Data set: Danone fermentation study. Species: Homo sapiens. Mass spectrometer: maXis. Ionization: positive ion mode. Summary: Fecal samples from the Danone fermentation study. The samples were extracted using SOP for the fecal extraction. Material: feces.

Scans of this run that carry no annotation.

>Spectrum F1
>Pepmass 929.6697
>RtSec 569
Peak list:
117.091; 2477
157.120; 1168
505.335; 1760
563.376; 1339
621.428; 1853
679.462; 1627
737.499; 2461
927.691; 1908
928.161; 2064
929.670; 10000
END

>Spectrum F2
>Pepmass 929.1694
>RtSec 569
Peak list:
117.093; 2967
447.293; 2339
505.337; 2225
563.384; 1863
621.417; 1935
679.459; 2371
737.508; 2113
795.550; 2396
853.583; 2113
929.165; 10000
END

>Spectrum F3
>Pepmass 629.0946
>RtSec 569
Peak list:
99.080; 568
117.089; 909
186.126; 607
215.147; 555
267.178; 659
389.252; 571
447.293; 471
505.335; 448
621.423; 506
629.094; 10000
END

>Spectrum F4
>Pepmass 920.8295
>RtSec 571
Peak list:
101.115; 5596
117.113; 10000
175.166; 8110
215.186; 5508
233.218; 6040
244.211; 5977
273.239; 9272
302.266; 7769
916.799; 7256
917.304; 7661
END

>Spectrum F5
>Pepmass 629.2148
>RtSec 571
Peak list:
81.047; 349
186.161; 393
247.878; 519
267.228; 434
305.930; 382
409.343; 434
438.374; 340
505.431; 341
621.542; 369
629.216; 10000
END

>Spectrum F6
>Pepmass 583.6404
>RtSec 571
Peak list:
135.143; 821
153.156; 498
167.176; 501
247.290; 1355
265.303; 4878
266.304; 907
283.318; 10000
284.321; 2129
299.314; 1010
529.597; 612
END

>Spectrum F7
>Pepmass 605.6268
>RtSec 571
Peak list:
117.114; 997
175.169; 296
285.307; 257
319.248; 439
321.304; 342
323.317; 1815
603.523; 946
603.566; 784
603.610; 1543
605.626; 10000
END

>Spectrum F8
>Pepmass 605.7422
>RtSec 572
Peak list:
87.076; 268
108.127; 427
117.136; 499
137.158; 311
175.197; 388
323.379; 1429
603.635; 701
603.683; 422
603.721; 515
605.741; 10000
END

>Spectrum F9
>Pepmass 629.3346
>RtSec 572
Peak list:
175.200; 318
186.195; 376
233.259; 326
247.922; 321
267.279; 496
447.462; 611
505.530; 466
563.592; 450
621.654; 551
629.334; 10000
END

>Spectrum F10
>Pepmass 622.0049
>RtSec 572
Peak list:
81.061; 7188
117.134; 10000
175.198; 7739
244.260; 6929
247.925; 8657
267.279; 6270
273.289; 7207
409.428; 5737
447.459; 7002
619.607; 9707
END

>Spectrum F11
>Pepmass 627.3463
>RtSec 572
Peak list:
117.134; 8486
175.199; 6782
186.195; 10000
247.925; 8110
267.277; 6489
389.400; 9839
447.459; 8535
505.529; 7046
563.586; 6621
622.659; 5693
END

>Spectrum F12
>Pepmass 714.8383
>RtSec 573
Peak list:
321.380; 558
339.399; 1389
414.457; 10000
415.462; 3164
416.466; 594
696.820; 469
END

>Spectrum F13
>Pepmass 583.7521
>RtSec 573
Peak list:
95.122; 3574
121.146; 3655
149.191; 4819
153.186; 3694
177.231; 5503
199.245; 4700
227.286; 3896
529.695; 8633
547.718; 10000
581.695; 4417
END

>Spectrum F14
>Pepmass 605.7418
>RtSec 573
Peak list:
101.135; 573
117.136; 1707
137.159; 881
166.189; 1005
175.200; 1926
204.231; 729
233.262; 798
323.376; 1032
603.636; 2432
605.742; 10000
END

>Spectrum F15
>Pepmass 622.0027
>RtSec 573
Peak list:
81.062; 6152
117.135; 8618
175.200; 6055
186.194; 7021
215.228; 5986
267.280; 5791
273.294; 7485
438.455; 9883
447.464; 10000
619.600; 7139
END

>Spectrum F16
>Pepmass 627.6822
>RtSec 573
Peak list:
117.134; 4380
247.924; 7974
248.261; 4663
267.279; 10000
273.290; 4741
317.292; 5889
447.463; 7441
505.524; 5479
621.654; 4805
625.739; 5649
END

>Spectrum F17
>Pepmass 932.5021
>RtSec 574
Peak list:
447.463; 257
505.525; 270
563.587; 239
621.653; 308
679.717; 306
737.780; 285
929.520; 1278
930.025; 1333
930.524; 795
932.501; 10000
END

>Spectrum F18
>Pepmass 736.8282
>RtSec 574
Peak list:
414.455; 102
415.459; 124
454.465; 542
455.467; 121
661.768; 105
662.776; 99
718.814; 149
733.756; 145
734.833; 108
736.827; 10000
END

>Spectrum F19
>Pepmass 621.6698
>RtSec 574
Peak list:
117.136; 10000
175.198; 5835
186.194; 4968
244.260; 5293
267.278; 5698
380.389; 5728
389.396; 5000
438.455; 6855
447.466; 7231
619.604; 7866
END

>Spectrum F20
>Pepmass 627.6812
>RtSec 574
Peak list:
117.136; 5049
247.925; 6064
267.278; 5225
273.292; 4221
317.294; 6431
389.394; 3967
447.463; 5127
563.598; 3730
621.656; 4238
625.736; 10000
END

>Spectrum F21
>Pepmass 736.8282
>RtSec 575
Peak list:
414.459; 164
415.468; 223
454.466; 608
455.471; 195
661.766; 253
662.771; 177
718.811; 116
733.822; 181
734.777; 119
736.828; 10000
END

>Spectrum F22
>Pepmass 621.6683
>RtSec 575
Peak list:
81.061; 7832
117.134; 9775
186.194; 8711
247.924; 10000
380.395; 7114
389.401; 6484
409.420; 7998
447.469; 9058
467.486; 6748
619.597; 9058
END

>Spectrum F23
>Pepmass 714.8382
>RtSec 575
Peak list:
158.139; 448
215.261; 434
229.246; 407
321.380; 681
337.399; 545
339.397; 1216
414.458; 10000
415.462; 2869
696.817; 413
END

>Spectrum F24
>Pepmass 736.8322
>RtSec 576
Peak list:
454.465; 552
455.473; 435
661.759; 257
689.702; 210
690.695; 185
733.804; 217
734.269; 224
734.787; 367
735.271; 224
736.830; 10000
END

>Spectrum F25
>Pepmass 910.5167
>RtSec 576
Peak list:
87.077; 5410
99.119; 3740
108.126; 4377
115.119; 3774
117.135; 6680
157.182; 3230
175.200; 10000
233.263; 7144
262.295; 3135
291.327; 5298
END

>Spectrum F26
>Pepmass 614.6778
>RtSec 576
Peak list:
99.118; 4912
108.127; 10000
115.119; 5156
117.135; 8032
137.159; 5708
157.180; 4646
175.198; 4934
195.876; 4470
233.263; 4978
447.470; 5752
END

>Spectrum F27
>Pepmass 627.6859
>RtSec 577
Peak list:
117.136; 4312
175.200; 4124
247.924; 5518
267.279; 4800
317.293; 6738
447.460; 4009
505.527; 4685
563.598; 3088
621.657; 3879
625.740; 10000
END

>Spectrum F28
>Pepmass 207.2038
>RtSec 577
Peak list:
83.093; 850
124.137; 1122
125.120; 421
148.143; 1654
149.133; 406
165.177; 6675
166.160; 1942
167.165; 532
207.201; 10000
END

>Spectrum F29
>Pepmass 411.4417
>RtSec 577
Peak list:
81.087; 551
95.103; 392
123.136; 324
135.140; 312
145.125; 361
175.146; 777
215.219; 312
229.201; 312
275.327; 337
411.441; 10000
END

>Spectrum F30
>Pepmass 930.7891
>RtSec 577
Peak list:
87.061; 1936
505.434; 1653
563.486; 2162
621.535; 2892
679.589; 2414
737.640; 1914
795.696; 1902
928.326; 2108
928.824; 2741
930.799; 10000
END

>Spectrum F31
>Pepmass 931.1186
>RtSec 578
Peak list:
87.044; 1196
505.334; 894
563.379; 1031
621.422; 823
737.499; 881
795.546; 937
928.144; 2692
928.646; 2851
929.169; 6535
931.123; 10000
END

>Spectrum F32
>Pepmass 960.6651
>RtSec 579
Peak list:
117.091; 642
175.133; 533
737.501; 672
792.590; 815
795.544; 598
957.147; 503
957.669; 876
958.186; 1648
958.683; 2125
960.662; 10000
END

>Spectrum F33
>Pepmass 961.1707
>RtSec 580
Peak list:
337.105; 455
389.250; 492
792.583; 438
957.192; 647
957.669; 660
958.194; 1749
958.693; 2130
959.192; 1324
959.659; 3536
961.170; 10000
END

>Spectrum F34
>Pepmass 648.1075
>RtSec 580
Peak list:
186.124; 540
215.150; 516
273.181; 687
337.105; 8931
338.109; 1068
505.340; 734
563.382; 546
645.512; 522
646.498; 563
648.111; 10000
END

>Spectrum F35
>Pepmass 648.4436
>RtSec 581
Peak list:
117.092; 346
157.121; 462
244.171; 429
337.105; 7134
338.112; 732
409.267; 436
438.798; 373
505.333; 392
646.453; 626
648.444; 10000
END

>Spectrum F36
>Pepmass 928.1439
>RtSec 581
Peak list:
87.043; 9204
99.080; 1803
117.092; 2081
203.130; 1980
679.464; 1866
737.499; 1677
907.618; 3682
908.124; 4780
926.173; 2761
928.144; 10000
END

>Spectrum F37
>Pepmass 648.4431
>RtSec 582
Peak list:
186.121; 436
254.961; 382
337.105; 4834
338.111; 416
389.250; 439
438.283; 439
608.421; 526
646.459; 476
646.794; 653
648.443; 10000
END

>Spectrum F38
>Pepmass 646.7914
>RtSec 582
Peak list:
81.031; 1785
117.091; 3340
175.135; 2219
244.168; 1588
247.833; 1632
267.179; 2502
305.872; 2416
337.106; 10000
447.285; 1937
505.336; 1893
END

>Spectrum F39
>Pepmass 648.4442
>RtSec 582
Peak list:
117.090; 662
215.145; 541
247.833; 443
267.179; 391
273.186; 471
305.872; 450
337.104; 3167
338.111; 500
621.419; 348
648.443; 10000
END

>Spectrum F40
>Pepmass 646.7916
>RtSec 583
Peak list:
186.124; 2405
247.833; 2710
267.177; 2332
337.107; 10000
389.253; 2917
438.282; 2820
447.294; 2759
505.331; 2197
621.421; 2612
646.792; 2661
END

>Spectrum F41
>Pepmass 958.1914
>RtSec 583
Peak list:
505.340; 1589
563.381; 1613
621.420; 2734
679.466; 2073
737.501; 2734
795.544; 1902
796.550; 1656
853.580; 1984
956.215; 1724
958.188; 10000
END

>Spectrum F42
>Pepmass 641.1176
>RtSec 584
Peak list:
81.030; 5811
117.092; 10000
175.132; 9365
247.829; 6836
325.200; 6470
389.249; 5791
438.287; 5625
447.293; 6035
467.308; 6079
638.430; 6201
END

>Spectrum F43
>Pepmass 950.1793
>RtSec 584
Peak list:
117.092; 10000
175.133; 5176
233.172; 5068
273.186; 5312
447.296; 5835
621.419; 4954
795.547; 5151
945.646; 5542
946.147; 9707
946.650; 8013
END

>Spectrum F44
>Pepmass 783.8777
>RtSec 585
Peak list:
87.043; 610
117.090; 467
175.134; 798
233.175; 510
679.456; 586
780.583; 525
781.540; 756
781.885; 2046
782.223; 1658
783.875; 10000
END

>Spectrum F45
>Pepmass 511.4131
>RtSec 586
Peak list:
142.939; 10000
144.079; 652
160.949; 675
177.113; 607
226.221; 506
227.145; 663
254.246; 821
255.243; 810
509.583; 765
511.415; 4827
END

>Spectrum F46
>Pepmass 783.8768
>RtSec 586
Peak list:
99.078; 408
117.089; 662
447.294; 518
505.337; 372
641.935; 416
737.504; 650
781.543; 609
781.885; 1130
782.220; 1824
783.875; 10000
END

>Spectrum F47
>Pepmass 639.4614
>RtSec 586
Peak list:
117.090; 6118
244.165; 6382
247.829; 7583
267.178; 10000
380.245; 8555
389.249; 8232
438.289; 7197
438.793; 6401
447.296; 8315
505.333; 7905
END

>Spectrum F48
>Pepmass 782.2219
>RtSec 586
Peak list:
117.093; 2844
325.221; 3566
389.254; 3287
467.301; 3241
467.810; 2913
496.330; 2868
525.348; 4009
779.515; 3706
780.533; 3706
782.226; 10000
END

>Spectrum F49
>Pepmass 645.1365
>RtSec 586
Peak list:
81.031; 5723
117.091; 5156
247.830; 8018
305.871; 4441
389.250; 7529
438.291; 4902
447.293; 8408
505.334; 7334
563.374; 10000
621.418; 6079
END

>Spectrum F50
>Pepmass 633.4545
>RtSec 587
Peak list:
108.085; 9243
117.090; 9580
137.107; 7021
175.134; 5381
195.805; 4517
215.151; 6553
233.176; 4805
244.167; 4727
319.191; 7910
631.490; 10000
END

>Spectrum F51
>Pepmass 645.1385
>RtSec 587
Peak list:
117.092; 5908
186.126; 5625
267.177; 7129
389.250; 10000
409.269; 6050
447.293; 8184
467.310; 6177
505.336; 7427
563.379; 9316
621.415; 8931
END

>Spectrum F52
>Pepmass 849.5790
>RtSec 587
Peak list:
87.041; 1133
142.939; 1064
157.122; 1315
678.511; 1340
679.528; 1497
680.539; 1055
845.636; 952
847.095; 4187
847.593; 3833
849.580; 10000
END

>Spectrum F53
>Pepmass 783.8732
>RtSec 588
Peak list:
87.044; 511
496.331; 431
525.348; 514
554.870; 472
679.467; 442
737.501; 475
781.534; 467
781.888; 1810
782.221; 1656
783.878; 10000
END

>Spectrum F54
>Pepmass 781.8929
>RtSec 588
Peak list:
81.032; 3730
99.083; 4165
101.096; 3874
325.225; 3874
496.331; 3706
505.336; 3730
679.457; 5691
737.507; 5230
779.512; 4770
781.883; 10000
END

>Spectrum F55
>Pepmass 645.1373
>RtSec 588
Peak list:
117.091; 6562
186.125; 6685
267.179; 9053
325.217; 6011
389.257; 8335
409.268; 6055
447.297; 10000
467.309; 7168
505.336; 8213
563.378; 7358
END

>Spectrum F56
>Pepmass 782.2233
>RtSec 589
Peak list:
117.090; 3486
447.289; 3173
496.330; 2862
563.375; 2582
679.466; 2616
776.547; 2746
780.231; 2254
780.546; 2500
780.573; 2845
782.226; 10000
END

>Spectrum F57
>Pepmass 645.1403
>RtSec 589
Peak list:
117.092; 5767
186.124; 6001
247.832; 5962
267.180; 6455
273.185; 5371
305.874; 5254
409.268; 5361
447.293; 10000
563.373; 9399
621.415; 8364
END

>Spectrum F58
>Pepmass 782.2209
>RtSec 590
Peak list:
87.043; 1708
117.092; 3218
505.341; 1788
525.356; 1858
525.856; 2048
621.424; 1758
737.495; 2448
779.519; 2407
780.572; 1927
782.221; 10000
END

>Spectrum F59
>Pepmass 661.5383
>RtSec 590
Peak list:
81.033; 704
117.091; 644
323.257; 794
657.772; 464
658.471; 464
658.511; 847
659.430; 674
659.494; 936
659.528; 1686
661.539; 10000
END

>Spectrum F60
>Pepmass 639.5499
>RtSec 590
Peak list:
117.090; 3511
175.134; 3042
186.124; 3374
247.831; 3511
339.290; 10000
389.251; 3162
409.270; 3391
438.290; 3877
467.310; 3491
603.536; 4050
END

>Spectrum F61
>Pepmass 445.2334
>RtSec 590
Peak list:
101.073; 567
105.071; 416
207.129; 479
264.789; 416
315.102; 554
389.176; 655
399.239; 1033
442.802; 516
443.331; 3325
445.237; 10000
END

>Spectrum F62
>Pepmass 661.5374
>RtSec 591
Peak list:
117.090; 317
215.144; 192
273.186; 148
285.861; 127
323.257; 417
337.113; 122
357.277; 172
657.771; 145
659.522; 1603
661.538; 10000
END

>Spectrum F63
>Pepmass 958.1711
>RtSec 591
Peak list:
87.044; 10000
447.294; 5560
505.333; 6451
563.377; 5459
621.418; 9334
679.458; 6860
737.503; 9587
795.541; 7828
853.591; 6593
936.639; 5344
END

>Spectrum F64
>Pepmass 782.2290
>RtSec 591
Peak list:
87.044; 3252
117.090; 2866
175.130; 3340
389.255; 2517
525.352; 4651
679.463; 3584
737.494; 2588
779.520; 3408
780.577; 2676
782.221; 10000
END

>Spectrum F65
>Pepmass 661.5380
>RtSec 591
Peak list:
117.092; 143
175.130; 138
267.183; 126
321.241; 152
323.255; 343
324.260; 140
339.290; 313
659.380; 138
659.523; 2981
661.537; 10000
END

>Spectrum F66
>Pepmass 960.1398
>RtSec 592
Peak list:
87.045; 1114
447.296; 1106
621.415; 1363
679.460; 1367
795.543; 1195
937.138; 1290
957.159; 2224
957.671; 2398
958.188; 6456
960.142; 10000
END

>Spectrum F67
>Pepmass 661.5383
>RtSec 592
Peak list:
117.093; 399
159.142; 374
186.120; 369
244.163; 326
321.240; 447
323.255; 349
658.440; 309
658.510; 414
659.523; 4048
661.540; 10000
END

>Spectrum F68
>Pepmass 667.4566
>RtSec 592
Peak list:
117.091; 826
175.132; 680
244.165; 1134
267.176; 988
365.137; 1474
385.231; 664
648.434; 672
664.474; 680
664.551; 1028
667.455; 10000
END

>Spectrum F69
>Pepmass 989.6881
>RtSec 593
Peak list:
117.091; 729
853.588; 410
959.639; 488
960.670; 634
961.163; 634
986.208; 578
986.706; 1251
987.206; 701
987.704; 1936
989.687; 10000
END

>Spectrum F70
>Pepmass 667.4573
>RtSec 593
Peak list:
101.096; 469
117.091; 375
175.135; 337
233.175; 370
267.175; 464
325.204; 673
365.139; 900
665.137; 461
665.472; 458
667.455; 10000
END

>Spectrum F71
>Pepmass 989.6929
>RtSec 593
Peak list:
621.422; 316
737.511; 394
795.534; 308
911.634; 379
960.664; 409
986.172; 468
986.703; 974
987.209; 1483
987.711; 1587
989.687; 10000
END

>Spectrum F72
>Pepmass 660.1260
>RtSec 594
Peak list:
117.089; 5332
186.120; 2576
227.811; 3091
497.091; 2788
657.454; 8364
657.516; 4788
657.776; 10000
658.111; 9424
658.445; 5698
658.520; 2666
END

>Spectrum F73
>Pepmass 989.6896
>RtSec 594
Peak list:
337.105; 233
563.378; 227
564.378; 244
621.422; 242
795.530; 274
986.194; 498
986.706; 403
987.208; 1682
987.713; 2141
989.688; 10000
END

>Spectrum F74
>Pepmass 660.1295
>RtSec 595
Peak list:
117.091; 3181
186.125; 2869
438.288; 3157
447.293; 3276
657.105; 3350
657.437; 7397
657.507; 4192
657.780; 10000
658.098; 3083
658.502; 3398
END

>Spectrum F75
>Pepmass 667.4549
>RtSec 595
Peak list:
99.080; 376
117.091; 583
175.133; 525
186.124; 425
247.831; 431
365.134; 432
447.295; 422
665.469; 329
665.803; 394
667.455; 10000
END

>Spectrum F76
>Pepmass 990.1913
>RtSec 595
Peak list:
621.417; 396
679.466; 327
795.531; 351
986.199; 353
986.697; 431
987.206; 1046
987.712; 1152
988.211; 798
988.682; 3084
990.188; 10000
END

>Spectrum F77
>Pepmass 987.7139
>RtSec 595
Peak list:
447.292; 1732
563.382; 1848
621.412; 2839
679.465; 2546
737.498; 1659
738.518; 2037
796.551; 1747
911.624; 2810
986.201; 3479
987.712; 10000
END

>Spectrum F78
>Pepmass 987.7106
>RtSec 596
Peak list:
87.044; 1567
505.337; 2019
563.376; 1665
621.419; 1744
679.467; 1417
737.512; 1674
795.536; 1399
984.742; 1311
986.208; 2206
987.713; 10000
END

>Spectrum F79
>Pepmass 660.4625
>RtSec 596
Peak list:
117.091; 7139
233.175; 6055
389.251; 5747
438.288; 4846
447.297; 4536
505.331; 7114
563.380; 5542
657.445; 8555
657.775; 10000
658.108; 8145
END

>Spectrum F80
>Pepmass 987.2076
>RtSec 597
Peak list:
117.090; 1816
447.295; 1204
621.414; 1356
679.470; 1005
737.499; 1707
738.514; 1076
795.538; 1067
853.579; 1038
984.737; 1053
987.204; 10000
END

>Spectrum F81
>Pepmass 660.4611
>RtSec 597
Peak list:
99.080; 5215
117.090; 8472
233.178; 4944
389.250; 5127
447.288; 8335
467.313; 8130
496.333; 6128
621.415; 6060
657.437; 7583
657.779; 10000
END

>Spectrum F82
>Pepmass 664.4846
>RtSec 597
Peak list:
99.081; 5850
117.091; 7412
175.133; 7075
247.830; 7412
325.218; 7002
389.251; 10000
438.287; 6260
447.290; 8608
563.373; 8130
621.419; 6069
END

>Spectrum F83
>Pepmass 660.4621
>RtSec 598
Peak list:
117.090; 8774
215.143; 4802
247.830; 5308
267.175; 8047
273.187; 5596
389.250; 6128
438.287; 5513
657.443; 10000
657.776; 7368
658.108; 7246
END

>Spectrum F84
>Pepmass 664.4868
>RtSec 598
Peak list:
117.090; 7290
175.134; 7393
215.144; 5474
247.827; 6450
267.178; 9106
389.250; 7710
447.295; 7578
505.335; 10000
563.377; 5591
621.418; 9629
END

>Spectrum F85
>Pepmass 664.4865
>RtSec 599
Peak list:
99.082; 6387
175.135; 6997
186.124; 10000
233.174; 6372
267.178; 8745
389.251; 7612
409.272; 6924
447.295; 6401
505.338; 8486
621.418; 8896
END

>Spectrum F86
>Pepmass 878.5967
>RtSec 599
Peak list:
855.600; 845
874.110; 1353
874.621; 623
875.620; 783
875.676; 667
876.115; 2224
876.254; 578
876.617; 2961
877.052; 551
878.599; 10000
END

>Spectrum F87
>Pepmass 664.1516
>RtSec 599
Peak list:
117.090; 9614
175.133; 6528
186.124; 7271
247.830; 8223
267.175; 6816
305.875; 6636
409.269; 7271
438.293; 10000
447.296; 7378
621.422; 6636
END

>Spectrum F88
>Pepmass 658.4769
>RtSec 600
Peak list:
117.090; 10000
244.168; 6724
247.830; 9668
267.180; 7744
389.251; 7837
409.270; 6724
438.286; 9121
447.295; 7646
505.340; 7578
563.379; 7056
END

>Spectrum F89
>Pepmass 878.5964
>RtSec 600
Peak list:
505.326; 434
855.587; 665
856.096; 639
875.263; 477
875.597; 520
876.060; 417
876.127; 2411
876.623; 3142
876.957; 622
878.595; 10000
END

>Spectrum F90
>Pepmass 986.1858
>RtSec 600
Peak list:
87.043; 2334
117.090; 2551
175.134; 2209
505.337; 2661
621.415; 3386
679.466; 3325
737.505; 3728
795.540; 4502
853.593; 2954
986.182; 10000
END

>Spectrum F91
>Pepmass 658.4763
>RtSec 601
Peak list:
81.031; 8628
117.091; 10000
186.125; 6382
248.163; 5835
331.227; 5938
380.246; 5884
389.251; 7007
409.271; 8950
447.295; 7632
467.313; 9277
END

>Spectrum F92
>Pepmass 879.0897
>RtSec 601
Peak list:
99.081; 1384
157.119; 1405
337.107; 681
599.426; 650
855.614; 1132
876.034; 692
876.126; 1845
876.614; 2925
877.123; 2045
879.101; 10000
END

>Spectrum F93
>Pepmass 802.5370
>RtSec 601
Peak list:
87.042; 1332
667.475; 1368
783.548; 1752
783.880; 2098
795.550; 1733
799.593; 2646
800.031; 1442
800.567; 4653
800.894; 2537
802.540; 10000
END

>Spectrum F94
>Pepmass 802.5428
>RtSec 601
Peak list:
87.043; 2299
101.070; 1233
200.118; 1141
783.545; 2207
799.240; 1111
799.564; 1355
799.616; 1522
800.553; 3074
800.892; 3547
802.538; 10000
END

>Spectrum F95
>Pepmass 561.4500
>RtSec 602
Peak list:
222.975; 848
249.146; 4517
250.158; 1072
263.103; 779
282.271; 1332
310.315; 1471
559.380; 9844
559.460; 883
559.516; 7061
561.451; 10000
END

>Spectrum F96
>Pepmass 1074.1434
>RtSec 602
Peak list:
988.656; 1475
989.164; 2676
989.570; 424
989.687; 9756
990.189; 10000
990.688; 6802
991.191; 2400
991.691; 1003
992.179; 549
1070.143; 466
END

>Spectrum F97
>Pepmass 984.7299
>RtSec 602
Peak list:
87.044; 10000
389.253; 7510
447.292; 6406
621.421; 9404
679.462; 8970
737.503; 9946
795.541; 8374
853.588; 9116
911.628; 6226
969.669; 6694
END

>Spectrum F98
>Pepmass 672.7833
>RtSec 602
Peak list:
87.045; 2399
417.251; 1742
668.792; 5474
669.126; 10000
669.437; 4004
669.794; 2104
669.943; 3462
670.448; 2737
670.956; 3145
672.780; 5430
END

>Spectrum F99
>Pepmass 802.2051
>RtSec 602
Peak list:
87.044; 1630
117.090; 1022
467.306; 1097
639.489; 1171
737.570; 1334
783.854; 1082
784.210; 1912
799.581; 1467
800.559; 4120
802.207; 10000
END

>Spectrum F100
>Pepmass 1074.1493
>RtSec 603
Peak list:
988.656; 1592
989.167; 2012
989.685; 10000
990.190; 7915
990.691; 6895
991.194; 2559
991.698; 1019
992.183; 436
1074.157; 404
END

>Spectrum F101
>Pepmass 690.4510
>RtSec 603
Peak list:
667.457; 10000
667.795; 6875
668.121; 4646
668.463; 2615
668.796; 1307
686.799; 4292
687.136; 4861
687.477; 5322
687.520; 2246
687.802; 1661
END

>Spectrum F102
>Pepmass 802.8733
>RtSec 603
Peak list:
87.046; 1435
737.573; 2629
783.539; 1297
784.218; 873
799.578; 1619
799.900; 987
800.561; 4604
800.887; 3811
801.226; 3582
802.879; 10000
END

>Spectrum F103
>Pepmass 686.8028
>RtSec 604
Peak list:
117.092; 2279
244.165; 1737
325.213; 1309
667.452; 6342
667.790; 8418
668.118; 5689
683.128; 1376
683.430; 1693
683.530; 1557
686.798; 10000
END

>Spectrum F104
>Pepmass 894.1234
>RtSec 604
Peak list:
157.121; 1316
175.131; 948
226.954; 1007
337.099; 852
365.134; 1200
723.570; 871
729.499; 909
815.019; 1451
891.132; 1490
894.120; 10000
END

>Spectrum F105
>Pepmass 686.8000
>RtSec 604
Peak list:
117.090; 1735
247.158; 1622
325.218; 1846
621.407; 1667
667.449; 7614
667.786; 8467
668.124; 2252
668.465; 2028
684.953; 1846
686.802; 10000
END

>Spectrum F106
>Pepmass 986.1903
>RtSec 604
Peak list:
87.044; 5467
505.335; 4381
563.376; 5790
621.414; 9959
679.453; 5945
737.496; 8749
795.544; 8859
853.586; 5498
911.624; 6797
986.184; 10000
END

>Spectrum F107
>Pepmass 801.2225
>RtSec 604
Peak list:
87.046; 5464
99.080; 4598
117.087; 5133
429.274; 5266
737.570; 8533
783.857; 5000
797.589; 7067
799.234; 4533
799.522; 5464
799.596; 10000
END

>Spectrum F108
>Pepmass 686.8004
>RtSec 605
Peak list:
101.072; 1082
117.090; 1790
445.280; 1304
667.457; 2732
667.792; 5103
668.131; 2717
668.466; 1332
684.461; 1886
685.152; 2690
686.803; 10000
END

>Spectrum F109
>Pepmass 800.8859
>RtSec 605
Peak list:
87.045; 5174
101.068; 2818
117.092; 2665
175.136; 5365
487.313; 4249
737.565; 5830
783.885; 3631
797.548; 3089
798.556; 2780
800.878; 10000
END

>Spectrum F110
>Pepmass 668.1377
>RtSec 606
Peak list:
117.090; 6402
267.178; 8221
380.247; 6598
389.253; 7284
447.292; 7860
467.312; 7310
505.339; 6336
563.374; 7129
621.417; 6480
665.803; 10000
END

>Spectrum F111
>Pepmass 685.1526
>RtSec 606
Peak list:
115.074; 4968
117.093; 5348
244.169; 6229
365.139; 6670
389.258; 4842
495.326; 4529
667.462; 10000
679.456; 4592
683.421; 4717
683.456; 4842
END

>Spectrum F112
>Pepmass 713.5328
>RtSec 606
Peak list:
87.048; 2180
401.231; 10000
402.237; 2335
687.125; 1454
710.149; 2202
710.808; 5132
711.144; 3745
711.483; 3347
711.787; 1344
713.536; 8765
END

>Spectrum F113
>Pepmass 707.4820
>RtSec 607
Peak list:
365.137; 10000
366.141; 2433
401.229; 439
639.497; 5645
640.501; 3330
704.471; 754
705.470; 914
705.554; 1133
705.790; 552
END

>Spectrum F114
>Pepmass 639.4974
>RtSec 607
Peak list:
87.043; 868
186.120; 1024
325.198; 3728
327.202; 555
337.101; 2988
337.277; 1152
359.259; 683
637.433; 925
637.936; 939
639.494; 10000
END

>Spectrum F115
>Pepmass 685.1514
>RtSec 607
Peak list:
247.832; 10000
255.157; 5125
305.872; 7816
365.134; 5960
563.376; 6217
619.404; 4805
667.464; 5191
677.445; 4871
683.436; 4676
685.143; 5768
END

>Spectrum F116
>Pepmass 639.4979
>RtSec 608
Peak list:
87.042; 814
101.071; 684
283.265; 452
299.159; 543
325.201; 2944
337.102; 3015
338.102; 513
637.404; 573
637.545; 724
639.499; 10000
END

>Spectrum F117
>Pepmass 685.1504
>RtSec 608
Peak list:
81.031; 8485
117.091; 5198
505.332; 6053
563.372; 8751
583.394; 5858
621.412; 6515
667.792; 6249
679.468; 8947
680.475; 5787
685.153; 10000
END

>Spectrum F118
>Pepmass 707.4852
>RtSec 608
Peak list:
365.136; 10000
366.093; 743
366.139; 2083
639.497; 5771
640.496; 3335
704.469; 1070
704.974; 912
705.466; 1045
705.795; 699
707.488; 1076
END
